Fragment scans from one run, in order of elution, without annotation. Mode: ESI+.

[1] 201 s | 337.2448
83.0399 (22) | 86.9995 (150) | 89.0152 (29) | 101.0546 (76) | 103.0341 (999) | 104.0373 (48) | 119.0319 (82) | 123.0425 (20) | 175.1033 (119)

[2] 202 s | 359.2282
105.0292 (145) | 191.0581 (31) | 204.0674 (22) | 217.0767 (49) | 218.0474 (37) | 219.0564 (37) | 232.0655 (37) | 245.0750 (106) | 246.0777 (23) | 281.1139 (26) | 295.1307 (23) | 305.1157 (26) | 323.1289 (56) | 359.2286 (999)

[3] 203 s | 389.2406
104.9918 (288) | 107.0452 (162) | 109.0598 (185) | 121.0633 (244) | 123.0429 (161) | 123.0797 (155) | 132.0655 (311) | 133.0673 (211) | 137.0618 (161) | 145.0663 (169) | 159.0895 (202) | 173.1010 (160) | 283.2456 (469) | 389.2406 (999)

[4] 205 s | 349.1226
95.0428 (67) | 107.0445 (87) | 109.0615 (113) | 119.0477 (239) | 121.0638 (140) | 123.0435 (151) | 137.0605 (70) | 147.0468 (999) | 147.0833 (76) | 148.0498 (97) | 153.0584 (65) | 159.0829 (72) | 187.0860 (125) | 305.1739 (155)

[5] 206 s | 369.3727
311.2796 (51) | 324.3117 (999) | 325.3151 (242) | 326.3175 (29) | 369.3730 (124)

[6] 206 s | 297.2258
95.0427 (418) | 105.0291 (228) | 107.0453 (373) | 109.0611 (995) | 111.0408 (214) | 121.0635 (502) | 123.0791 (417) | 133.0668 (200) | 135.0819 (262) | 137.0612 (999) | 137.0979 (239) | 139.0770 (221) | 149.0999 (430) | 203.1543 (224)

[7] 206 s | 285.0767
213.0121 (143) | 228.0000 (118) | 229.0090 (416) | 239.0296 (64) | 241.0107 (372) | 241.0462 (262) | 242.0158 (104) | 242.0508 (55) | 255.0270 (78) | 256.0354 (299) | 257.0427 (999) | 258.0467 (147) | 283.0608 (100) | 285.0759 (701)

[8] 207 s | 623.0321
316.2704 (20) | 331.9409 (22) | 393.9612 (43) | 413.9677 (29) | 415.9640 (26) | 455.9801 (40) | 475.9877 (41) | 477.9846 (72) | 540.0031 (182) | 541.0057 (20) | 558.0145 (75) | 621.4185 (999) | 623.0319 (220)

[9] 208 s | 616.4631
89.0158 (586) | 102.9977 (119) | 106.0460 (84) | 121.0269 (255) | 133.0501 (999) | 147.0460 (118) | 165.0598 (226) | 177.0831 (443) | 221.1122 (97) | 233.1684 (495) | 277.1981 (556) | 316.2692 (196) | 321.2275 (133) | 603.4092 (166)

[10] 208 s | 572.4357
85.0555 (131) | 89.0157 (790) | 102.9982 (213) | 119.0471 (111) | 133.0500 (999) | 147.0470 (137) | 165.0612 (248) | 177.0822 (425) | 233.1678 (363) | 277.1986 (439) | 341.1432 (442) | 497.2645 (157) | 569.2916 (765) | 570.2964 (430)

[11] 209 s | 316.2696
70.0161 (24) | 88.0315 (167) | 95.0432 (27) | 106.0455 (391) | 109.0609 (25) | 254.2277 (999) | 255.2174 (181) | 256.2168 (38) | 298.2578 (61)

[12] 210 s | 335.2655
86.9989 (260) | 89.0153 (333) | 93.0268 (128) | 101.0531 (116) | 103.0337 (999) | 109.0598 (181) | 121.0636 (118) | 123.0430 (165) | 133.0491 (174) | 133.0645 (223) | 135.0825 (115) | 147.0840 (109) | 159.0848 (192) | 161.1006 (139)

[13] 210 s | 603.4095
121.0279 (20) | 123.0422 (29) | 125.0603 (17) | 133.0499 (23) | 147.0456 (25) | 147.0841 (20) | 159.0846 (23) | 163.0794 (18) | 177.0954 (24) | 209.0899 (22) | 233.1685 (29) | 277.1990 (25) | 601.3594 (21) | 603.4069 (999)

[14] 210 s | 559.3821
89.0147 (214) | 121.0269 (177) | 121.0635 (233) | 123.0424 (132) | 133.0513 (133) | 133.0647 (167) | 147.0847 (140) | 163.0834 (155) | 165.0591 (141) | 233.1672 (207) | 270.2248 (171) | 277.1975 (137) | 557.3331 (162) | 559.3782 (999)

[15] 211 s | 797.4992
101.0543 (122) | 142.9771 (59) | 199.0467 (699) | 200.0511 (45) | 225.0643 (23) | 243.0780 (30) | 299.1457 (741) | 300.1490 (106) | 399.2411 (999) | 400.2446 (205) | 401.2488 (31) | 797.5089 (22)

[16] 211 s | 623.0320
289.9260 (39) | 331.9389 (79) | 351.9492 (55) | 393.9610 (156) | 413.9669 (124) | 415.9647 (92) | 455.9822 (124) | 457.9784 (44) | 475.9881 (154) | 477.9833 (291) | 540.0038 (848) | 541.0060 (96) | 558.0142 (266) | 623.0328 (999)

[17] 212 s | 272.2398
143.0531 (52) | 157.0330 (49) | 157.0695 (189) | 171.0877 (82) | 185.0678 (156) | 197.1060 (60) | 199.0858 (70) | 212.1301 (47) | 213.1033 (113) | 225.1047 (205) | 227.1565 (72) | 240.1290 (119) | 255.1539 (999) | 256.1572 (214)

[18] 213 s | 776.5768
85.0556 (65) | 89.0156 (432) | 117.0531 (69) | 131.0358 (71) | 133.0502 (999) | 175.0695 (67) | 177.0828 (418) | 213.1980 (62) | 221.1176 (118) | 257.2268 (64) | 301.2573 (70) | 591.3563 (101) | 759.5513 (106) | 776.5806 (229)

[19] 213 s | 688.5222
89.0157 (450) | 117.0526 (76) | 133.0502 (999) | 177.0833 (483) | 195.1111 (81) | 213.1971 (75) | 221.1152 (101) | 227.1771 (225) | 265.1441 (88) | 369.1721 (83) | 503.3015 (148) | 613.2332 (76) | 671.4960 (129) | 688.5219 (238)

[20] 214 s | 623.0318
331.9392 (73) | 351.9478 (56) | 393.9608 (159) | 413.9676 (87) | 415.9633 (95) | 455.9813 (131) | 475.9877 (148) | 477.9835 (297) | 540.0034 (768) | 541.0040 (93) | 558.0144 (255) | 620.4072 (85) | 621.4064 (73) | 623.0320 (999)

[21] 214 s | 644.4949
85.0565 (73) | 89.0156 (432) | 113.0936 (68) | 133.0502 (999) | 134.0527 (73) | 177.0831 (534) | 221.1150 (129) | 227.1769 (243) | 228.1815 (68) | 301.2589 (58) | 459.2736 (167) | 627.4704 (161) | 628.4732 (63) | 644.4950 (160)

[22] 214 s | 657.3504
89.0154 (215) | 123.0429 (62) | 133.0502 (312) | 141.0559 (54) | 173.1045 (61) | 177.0832 (254) | 227.1778 (608) | 289.1411 (58) | 333.1772 (66) | 383.1953 (100) | 577.3907 (999) | 578.3943 (309) | 579.4031 (54) | 655.3663 (67)

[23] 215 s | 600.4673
71.0368 (45) | 85.0561 (88) | 86.9996 (102) | 89.0158 (561) | 113.0930 (45) | 133.0501 (999) | 134.0541 (67) | 177.0827 (486) | 221.1139 (76) | 227.1772 (71) | 301.2561 (48) | 415.2454 (142) | 583.4398 (88) | 600.4667 (67)

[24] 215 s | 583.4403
71.0370 (69) | 85.0558 (148) | 86.9992 (62) | 89.0155 (732) | 90.0203 (63) | 111.0778 (70) | 133.0501 (999) | 134.0548 (68) | 177.0831 (471) | 221.1167 (79) | 283.1569 (59) | 503.3466 (133) | 558.0147 (65) | 581.3583 (81)

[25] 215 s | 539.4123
71.0370 (69) | 85.0560 (131) | 89.0154 (884) | 107.0294 (64) | 109.0611 (61) | 111.0762 (57) | 123.0437 (97) | 133.0502 (999) | 134.0539 (67) | 151.0801 (66) | 177.0834 (362) | 178.0860 (68) | 327.1873 (97) | 537.3328 (117)

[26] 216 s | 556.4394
85.0566 (135) | 87.0001 (73) | 89.0156 (807) | 102.0263 (81) | 124.0445 (105) | 133.0505 (999) | 134.0545 (84) | 177.0835 (552) | 221.1148 (105) | 227.1763 (79) | 270.2237 (71) | 333.1728 (83) | 371.2167 (114) | 452.4023 (124)

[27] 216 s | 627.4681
86.9997 (170) | 89.0164 (426) | 90.0165 (148) | 109.0614 (146) | 133.0509 (880) | 137.0621 (136) | 139.0776 (136) | 145.0692 (142) | 177.0823 (370) | 181.0920 (145) | 331.1823 (239) | 542.0034 (158) | 624.0333 (999) | 625.0342 (154)

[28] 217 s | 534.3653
72.9808 (72) | 80.0084 (127) | 85.0561 (94) | 86.9997 (86) | 89.0158 (785) | 102.0264 (168) | 117.0536 (73) | 124.0437 (151) | 133.0502 (999) | 134.0545 (78) | 155.0671 (83) | 177.0833 (487) | 221.1146 (105) | 333.1747 (94)

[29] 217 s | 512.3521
72.9808 (91) | 80.0084 (67) | 85.0565 (73) | 86.9992 (61) | 89.0155 (645) | 102.0261 (177) | 124.0437 (134) | 133.0503 (999) | 134.0547 (71) | 146.0605 (66) | 155.0670 (62) | 177.0835 (364) | 221.1158 (73) | 283.1581 (60)

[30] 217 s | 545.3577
89.0154 (648) | 121.0276 (127) | 133.0503 (999) | 134.0536 (90) | 165.0601 (129) | 177.0839 (470) | 221.1150 (116) | 247.1844 (274) | 289.1441 (89) | 291.2145 (256) | 333.1733 (246) | 377.2034 (138) | 403.2237 (120) | 529.3716 (133)

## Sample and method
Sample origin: Pseudo-nitzschia multistriata
Acquired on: impact HD
Sample: extract: methanol; C18 solid phase extraction; material: culture supernatant (exometabolome)
Title: Pseudo-nitzschia multistriata
Tags: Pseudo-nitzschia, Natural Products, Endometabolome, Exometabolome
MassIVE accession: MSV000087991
